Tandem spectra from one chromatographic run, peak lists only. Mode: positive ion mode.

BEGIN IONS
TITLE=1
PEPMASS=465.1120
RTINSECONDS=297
149.0219 76
149.0306 21
179.0358 35
193.0538 23
201.0346 20
251.0929 100
265.1079 66
294.7136 17
306.1872 20
361.0901 20
362.1217 16
365.1162 17
375.1040 26
383.2659 19
END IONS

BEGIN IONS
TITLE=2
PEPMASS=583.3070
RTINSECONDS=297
207.0654 75
213.0296 64
221.1451 69
228.1684 72
237.1121 64
244.1407 65
250.1024 49
254.2298 100
261.1031 80
387.0878 50
403.0269 51
414.1111 48
499.1364 54
545.2377 56
END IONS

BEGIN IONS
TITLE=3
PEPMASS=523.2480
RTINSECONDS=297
114.0937 66
219.1033 62
228.1621 100
234.9968 64
259.1126 58
264.2039 51
348.1049 66
426.2266 50
467.2985 51
478.1072 53
488.1588 55
505.3189 55
506.2916 78
506.3265 53
END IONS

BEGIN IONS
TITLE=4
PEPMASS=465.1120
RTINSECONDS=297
125.0221 29
149.0253 100
179.0357 30
207.0659 29
239.1592 41
247.0561 39
251.0982 64
252.0920 34
255.0836 35
265.0996 92
265.1109 91
266.1135 55
361.0893 32
365.1230 34
END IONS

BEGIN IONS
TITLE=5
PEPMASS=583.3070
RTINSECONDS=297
118.0846 61
253.2016 91
277.1534 72
284.0478 52
353.2128 53
354.2956 100
365.1966 47
366.1464 56
404.2700 45
421.1788 71
445.2525 48
472.1599 93
557.4061 46
566.2649 55
END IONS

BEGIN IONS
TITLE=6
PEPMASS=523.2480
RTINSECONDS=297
133.0867 26
166.0984 51
167.1322 31
173.1054 27
207.0672 48
208.1526 38
219.1516 42
355.1079 34
361.1607 27
393.2091 28
444.2461 53
455.9794 31
516.3089 48
523.2442 100
END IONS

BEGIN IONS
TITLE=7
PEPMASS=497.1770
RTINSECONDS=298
89.0251 2
114.0926 3
139.1005 2
191.1048 2
220.9674 8
300.1151 3
308.0879 2
349.1827 100
350.1860 14
355.2507 5
407.2341 2
461.3107 3
479.2672 2
488.8040 3
END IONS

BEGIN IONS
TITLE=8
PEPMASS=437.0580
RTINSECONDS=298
112.1126 12
178.1077 14
197.1582 13
203.1537 12
207.0657 19
245.0506 32
254.2127 100
255.2188 37
257.0748 13
265.1053 22
292.0705 13
346.2076 28
374.2089 14
379.1420 12
END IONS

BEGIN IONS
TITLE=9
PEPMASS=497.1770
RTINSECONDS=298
114.0956 7
149.0240 4
191.1030 2
207.0625 3
236.1651 3
261.1083 3
304.2218 2
347.0807 2
349.1826 100
350.1889 13
368.6765 2
415.1990 2
461.3095 2
479.2621 3
END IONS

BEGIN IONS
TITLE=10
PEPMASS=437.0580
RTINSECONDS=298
207.0691 13
210.1502 8
211.0679 14
245.0428 13
254.2108 100
254.2270 25
279.1458 15
281.1344 11
321.1312 9
388.2301 9
391.1084 10
392.2657 10
419.2023 11
419.2284 16
END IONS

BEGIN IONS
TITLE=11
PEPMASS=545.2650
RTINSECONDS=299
143.1164 70
153.0155 40
179.0604 48
181.1014 35
196.1778 32
254.2183 34
292.2011 75
341.1911 33
381.1136 38
399.1491 40
446.2335 50
493.2334 43
515.3308 36
528.3121 100
END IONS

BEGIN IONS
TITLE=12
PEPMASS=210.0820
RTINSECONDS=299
58.0274 7
84.9603 16
109.0627 30
110.0263 100
111.0033 9
111.0127 14
114.0903 8
134.1066 16
137.0923 9
163.0632 9
168.1019 10
181.0642 9
181.0735 19
195.0990 9
END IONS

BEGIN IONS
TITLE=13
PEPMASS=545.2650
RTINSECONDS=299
89.0590 54
103.0381 58
133.0879 100
150.0283 71
151.1188 65
269.1472 49
275.1138 46
283.1706 40
293.1380 38
302.7124 57
315.1985 43
492.2725 61
527.2480 74
528.2942 61
END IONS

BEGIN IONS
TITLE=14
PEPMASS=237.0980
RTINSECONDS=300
81.0719 24
91.0533 28
91.0596 100
97.0632 56
105.0722 35
116.0608 22
119.0863 25
121.0730 21
128.0666 31
129.0736 81
131.0864 31
142.0833 28
163.0747 22
219.1204 23
END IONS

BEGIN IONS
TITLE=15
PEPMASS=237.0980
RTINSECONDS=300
81.0696 46
91.0547 31
93.0695 35
97.0648 55
115.0535 30
131.0843 34
139.0517 37
139.0580 41
157.1031 33
158.1095 33
175.1113 100
188.1114 34
200.1036 34
219.1245 88
END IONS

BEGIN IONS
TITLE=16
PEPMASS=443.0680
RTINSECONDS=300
118.0853 41
174.1535 44
177.1303 37
229.0464 39
229.0718 39
269.0392 73
269.1093 100
274.7176 35
361.0596 37
385.0561 43
425.0847 74
425.2506 34
426.1787 43
426.2117 44
END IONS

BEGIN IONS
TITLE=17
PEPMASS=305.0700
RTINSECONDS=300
91.0531 33
117.0737 33
123.0559 28
124.0417 46
134.1047 30
157.1201 35
178.1227 100
205.1436 59
206.1157 37
222.1544 27
223.1378 30
223.1477 71
245.1669 28
288.2004 89
END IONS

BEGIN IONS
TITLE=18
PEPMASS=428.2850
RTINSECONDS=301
96.0837 3
114.0919 100
209.1584 3
226.1876 4
227.1749 41
228.1616 12
228.1748 3
244.2022 4
244.2131 4
257.1017 9
279.2104 10
280.2158 4
410.3015 4
411.1178 3
END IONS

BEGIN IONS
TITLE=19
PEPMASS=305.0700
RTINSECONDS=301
98.0958 22
99.0768 24
109.0273 22
141.0751 33
157.1228 26
158.0745 24
178.1183 33
204.1388 29
205.1372 23
223.1285 27
223.1471 100
224.1600 22
247.1106 27
260.2111 26
END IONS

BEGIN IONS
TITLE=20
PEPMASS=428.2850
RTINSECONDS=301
114.0912 100
115.0950 4
209.1645 9
227.1752 51
228.1622 14
228.1857 5
244.2159 5
245.2019 5
257.0960 4
279.2052 10
280.1997 6
283.1234 6
329.1568 5
410.3167 6
END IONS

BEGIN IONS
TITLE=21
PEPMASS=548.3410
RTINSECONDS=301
87.0399 30
87.0478 38
89.0614 65
133.0856 100
143.1001 36
177.1111 39
187.1306 35
187.1404 62
188.1451 27
231.1613 40
265.1133 30
420.2406 41
435.3285 59
528.2548 27
END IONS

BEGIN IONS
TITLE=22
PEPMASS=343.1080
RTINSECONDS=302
93.0595 21
121.0341 23
135.0787 38
149.0179 20
166.1242 25
167.9951 37
204.9779 75
204.9867 100
207.0611 36
207.0729 31
220.9525 22
244.1768 20
263.0235 29
271.0813 36
END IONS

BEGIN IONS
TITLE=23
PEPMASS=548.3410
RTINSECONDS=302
89.0601 22
99.0788 14
99.0843 9
133.0857 100
137.0829 9
177.1097 19
177.1206 17
187.1357 12
195.1221 13
195.1305 12
265.1058 15
305.1215 9
337.2170 10
532.3476 10
END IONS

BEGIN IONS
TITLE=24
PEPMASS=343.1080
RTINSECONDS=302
70.0697 11
120.0844 9
149.0235 31
149.0318 10
167.9942 17
201.1006 17
203.0846 10
204.9820 100
205.9906 8
207.0641 8
207.0739 20
208.0700 6
261.1231 8
271.0870 10
END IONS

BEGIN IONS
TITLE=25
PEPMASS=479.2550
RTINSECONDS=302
120.0839 63
149.0337 67
207.0654 100
221.1316 31
231.0852 27
233.0677 23
265.1064 29
277.2637 26
289.1891 35
305.1066 34
419.2145 49
421.1171 42
461.2164 22
462.2840 36
END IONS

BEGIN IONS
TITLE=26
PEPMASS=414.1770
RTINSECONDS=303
111.0146 23
114.0930 100
116.0716 15
149.0208 41
149.0294 54
207.0624 20
210.1627 24
220.1310 15
229.1653 13
260.0174 15
265.1159 20
332.1393 14
357.1105 14
396.1858 14
END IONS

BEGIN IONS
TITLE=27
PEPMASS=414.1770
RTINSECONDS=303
101.0649 19
114.0913 78
121.0272 26
164.0836 18
207.0645 100
209.1665 19
228.1626 24
263.0242 21
268.7282 32
277.1563 16
281.0726 19
282.0529 17
306.1035 20
371.2250 16
END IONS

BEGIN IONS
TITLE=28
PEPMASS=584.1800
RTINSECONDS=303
204.9751 4
204.9857 6
206.0229 14
206.0308 5
207.0644 12
235.0470 11
263.0219 6
264.0641 39
265.0974 3
265.1097 13
281.0343 11
302.0900 100
443.1411 10
487.0918 6
END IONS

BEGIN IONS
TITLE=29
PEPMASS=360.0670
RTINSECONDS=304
110.9721 9
121.0351 11
149.0244 100
189.0078 9
204.9839 70
205.9852 9
207.0703 64
220.9460 7
258.9896 12
278.1659 15
278.1974 9
319.1461 9
325.1831 9
343.1826 7
END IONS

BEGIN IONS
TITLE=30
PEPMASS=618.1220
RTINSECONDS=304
149.0276 5
207.0621 8
233.9623 7
251.9913 4
277.9872 8
341.9840 23
368.9648 7
385.9707 100
386.9836 21
400.0226 42
400.0375 10
401.0253 13
425.9939 5
503.0804 4
END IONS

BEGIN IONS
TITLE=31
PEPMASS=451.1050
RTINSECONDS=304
112.1142 7
149.0223 32
149.0321 14
150.0262 5
189.0546 8
207.0663 100
208.0685 12
212.1280 5
220.9521 23
265.1069 5
278.9929 31
368.9648 12
369.9700 5
382.1562 5
END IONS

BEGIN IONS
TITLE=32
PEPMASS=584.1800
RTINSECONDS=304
204.9808 10
206.0224 12
207.0658 12
235.0466 8
263.0252 5
264.0632 43
265.1101 18
281.0350 11
302.0912 100
303.0943 4
443.1468 12
443.1614 3
443.6502 4
487.0907 10
END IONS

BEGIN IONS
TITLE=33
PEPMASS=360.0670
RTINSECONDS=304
121.0329 13
149.0234 100
187.0318 11
204.9812 68
204.9912 25
207.0605 43
207.0736 44
215.1157 11
258.9895 15
258.9987 11
263.0299 17
303.1281 12
317.0366 12
343.2588 13
END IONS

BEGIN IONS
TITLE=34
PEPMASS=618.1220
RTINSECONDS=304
149.0237 5
251.9931 5
277.9876 7
326.0028 5
341.9837 31
368.9734 8
385.9724 100
386.9713 7
386.9850 10
400.0253 24
400.0404 13
401.0286 15
427.0158 5
444.0121 10
END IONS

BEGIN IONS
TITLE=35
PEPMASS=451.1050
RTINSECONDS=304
126.1318 11
149.0262 72
167.0390 19
168.0405 13
207.0656 100
208.0664 11
220.9542 44
265.1018 9
277.9958 9
278.9926 19
279.0090 13
308.2336 9
337.7804 11
368.9699 11
END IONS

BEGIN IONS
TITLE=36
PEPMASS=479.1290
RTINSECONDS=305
112.1191 12
149.0250 62
149.0571 6
150.0258 7
207.0655 100
265.1088 29
273.0931 29
305.0989 48
306.1088 9
322.2603 7
349.2046 8
403.0957 9
421.1062 41
421.1269 26
END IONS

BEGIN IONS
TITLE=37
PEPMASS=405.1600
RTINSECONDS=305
112.1151 8
122.0626 7
149.0223 10
149.0278 22
206.1898 6
207.0626 14
213.0777 18
219.1062 8
289.1300 13
307.1483 8
341.1097 6
347.1422 6
362.1795 8
365.1977 100
END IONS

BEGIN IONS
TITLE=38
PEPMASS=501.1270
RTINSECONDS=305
149.0213 15
149.0291 27
204.9850 19
207.0642 100
207.0719 43
208.0769 29
212.1875 22
247.0684 13
264.0847 19
321.0535 17
332.2179 14
361.0170 24
384.2274 14
388.1522 15
END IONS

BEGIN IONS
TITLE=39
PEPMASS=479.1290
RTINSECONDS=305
149.0222 43
149.0286 21
207.0635 100
207.0737 41
265.1024 30
265.1157 30
273.0981 27
305.1032 87
363.0755 16
403.0863 12
421.1107 80
421.1377 17
422.1227 15
431.8051 19
END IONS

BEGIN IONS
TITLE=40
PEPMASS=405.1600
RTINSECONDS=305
149.0211 27
183.0068 11
207.0625 24
207.0734 10
213.0776 51
258.1881 9
273.1567 11
289.1357 14
306.1129 13
323.2004 10
326.0990 9
361.1731 12
365.1947 100
387.2502 14
END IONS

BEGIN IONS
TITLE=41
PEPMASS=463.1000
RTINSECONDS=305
108.0893 56
114.0899 84
129.0495 51
149.0201 71
149.0283 55
162.1235 56
191.0632 60
207.0599 58
210.1499 78
212.1894 59
265.1094 58
309.2293 69
347.1162 72
409.3253 100
END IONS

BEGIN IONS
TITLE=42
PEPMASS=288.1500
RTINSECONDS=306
83.0838 45
83.0902 45
88.0443 20
103.0424 23
135.0188 16
142.0810 15
148.1074 14
170.1169 37
170.1278 20
202.0971 15
206.1180 14
206.1550 100
207.1546 22
228.1493 15
END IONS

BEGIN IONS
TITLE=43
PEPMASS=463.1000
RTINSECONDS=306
196.1716 35
210.0813 40
240.1620 47
277.0801 35
277.1239 58
295.1259 52
322.2502 36
333.7724 42
381.1262 35
407.2189 34
422.1151 54
439.3734 35
445.2257 59
446.3143 100
END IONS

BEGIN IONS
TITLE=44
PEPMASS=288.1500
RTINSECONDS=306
83.0866 15
87.0418 24
103.0378 25
105.0788 17
126.0899 17
148.1110 20
148.1175 27
170.1136 22
170.1223 40
171.1200 15
175.1189 21
206.1443 18
206.1558 100
253.1288 17
END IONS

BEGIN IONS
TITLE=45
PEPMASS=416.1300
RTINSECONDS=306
121.0275 2
121.0342 2
149.0214 58
149.0290 35
150.0247 4
157.0503 13
167.0340 12
168.0415 2
189.0849 2
207.0655 100
208.0678 14
265.1106 6
381.1175 4
381.2160 2
END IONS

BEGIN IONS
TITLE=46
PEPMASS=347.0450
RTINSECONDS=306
149.0247 100
171.0060 21
171.0140 6
207.0639 29
207.0739 17
219.1082 5
219.1562 6
221.1274 8
229.0479 21
229.0634 5
243.0024 6
265.1539 15
266.1331 5
307.1555 23
END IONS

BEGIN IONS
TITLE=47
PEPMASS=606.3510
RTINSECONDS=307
87.0446 100
89.0611 38
131.0754 33
133.0810 15
133.0886 33
177.1136 16
207.0656 19
208.1569 16
305.0186 14
401.2292 14
583.2849 16
589.3343 22
589.3586 21
606.3600 22
END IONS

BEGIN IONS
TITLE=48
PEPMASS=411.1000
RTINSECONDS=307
112.1097 14
114.0906 22
157.0518 31
177.0886 14
197.0341 19
197.0444 93
207.0660 51
215.0911 79
215.1040 23
235.1574 13
237.0659 26
237.0752 100
353.0814 13
353.0924 18
END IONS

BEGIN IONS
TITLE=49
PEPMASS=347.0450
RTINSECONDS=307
114.0909 5
127.0181 3
149.0229 100
171.0049 13
207.0681 34
208.0743 7
221.1302 5
229.0500 15
265.1134 3
265.1546 7
275.1488 3
307.1575 8
329.2317 5
330.2319 3
END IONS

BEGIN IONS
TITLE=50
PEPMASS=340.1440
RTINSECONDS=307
112.1161 14
127.9762 20
135.0841 17
137.0935 14
157.0573 19
158.1266 13
181.0834 12
191.0471 11
293.1735 100
294.1823 22
295.1424 16
295.1543 59
309.1757 14
322.2256 11
END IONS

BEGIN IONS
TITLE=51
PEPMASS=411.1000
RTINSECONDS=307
114.0906 17
157.0493 34
197.0448 97
207.0632 53
207.0737 18
215.0917 66
219.0665 22
237.0748 100
237.0914 24
255.0802 14
312.0967 13
353.0845 15
371.1906 13
393.1721 25
END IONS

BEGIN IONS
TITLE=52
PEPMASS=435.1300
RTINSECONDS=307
149.0233 100
167.0347 18
189.0071 15
207.0642 53
227.0530 20
247.0564 18
252.1969 17
265.0533 20
265.1088 21
337.0220 68
338.0233 16
413.0669 23
413.0828 11
435.1312 14
END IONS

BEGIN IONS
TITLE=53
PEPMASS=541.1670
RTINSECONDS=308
114.0911 17
227.1748 9
266.2087 6
300.2640 8
341.2444 5
393.2111 100
393.2838 5
394.2100 13
394.2222 5
396.3263 21
397.3037 6
410.3096 8
523.3878 19
524.4023 5
END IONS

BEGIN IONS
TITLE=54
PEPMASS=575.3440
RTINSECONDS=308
89.0608 31
99.0817 19
133.0869 73
149.0257 31
167.0295 15
167.0363 15
177.1114 18
198.0351 17
207.0605 24
207.0690 21
265.1082 19
413.0757 100
414.0711 19
471.1146 20
END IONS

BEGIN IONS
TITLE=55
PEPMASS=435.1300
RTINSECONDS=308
149.0241 100
167.0342 20
189.0054 19
189.0306 16
207.0652 59
227.0536 14
247.0434 26
252.1958 17
265.0609 16
265.1085 33
337.0164 32
337.0309 19
339.0211 14
413.0703 21
END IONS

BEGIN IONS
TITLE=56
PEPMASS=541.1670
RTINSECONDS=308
114.0909 15
114.0991 5
210.1528 4
227.1765 11
283.2498 3
300.2606 4
393.2098 100
393.2809 3
394.2058 5
394.2230 6
396.3210 4
397.3167 4
523.3854 9
524.3748 6
END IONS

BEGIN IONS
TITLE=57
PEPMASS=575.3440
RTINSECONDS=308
89.0596 20
133.0836 26
133.0912 22
149.0242 23
167.0328 24
195.1248 10
207.0660 66
225.0808 12
256.0739 17
265.1043 12
265.1176 9
337.0199 15
413.0720 100
414.0702 18
END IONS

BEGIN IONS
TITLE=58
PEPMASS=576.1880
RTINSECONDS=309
149.0221 22
167.0328 21
167.0426 13
207.0665 76
225.0768 21
247.0492 11
265.1086 18
413.0737 100
414.0693 15
415.0782 18
453.1086 15
456.3464 10
471.1038 12
471.1224 13
END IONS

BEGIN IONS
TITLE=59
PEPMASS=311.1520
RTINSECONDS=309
91.0574 16
112.1131 19
120.0843 16
123.0844 16
130.0502 41
130.0565 15
189.0017 100
212.1398 39
225.1129 18
230.0385 18
235.1364 17
237.1002 17
238.1553 21
249.1548 21
END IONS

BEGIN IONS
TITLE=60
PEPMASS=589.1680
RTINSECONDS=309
184.1304 11
205.1101 8
322.1416 11
357.0202 79
358.0201 18
358.0466 13
393.0921 13
407.2194 9
415.0642 31
437.0820 100
437.0978 21
438.0914 9
455.1017 35
548.4028 10
END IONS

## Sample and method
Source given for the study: cover crops
Preparation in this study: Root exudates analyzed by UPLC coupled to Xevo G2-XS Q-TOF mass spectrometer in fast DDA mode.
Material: root exudate
Dataset: CoverCrop RootExudates LCMS/MS DDA
Tags: cover crops
Repository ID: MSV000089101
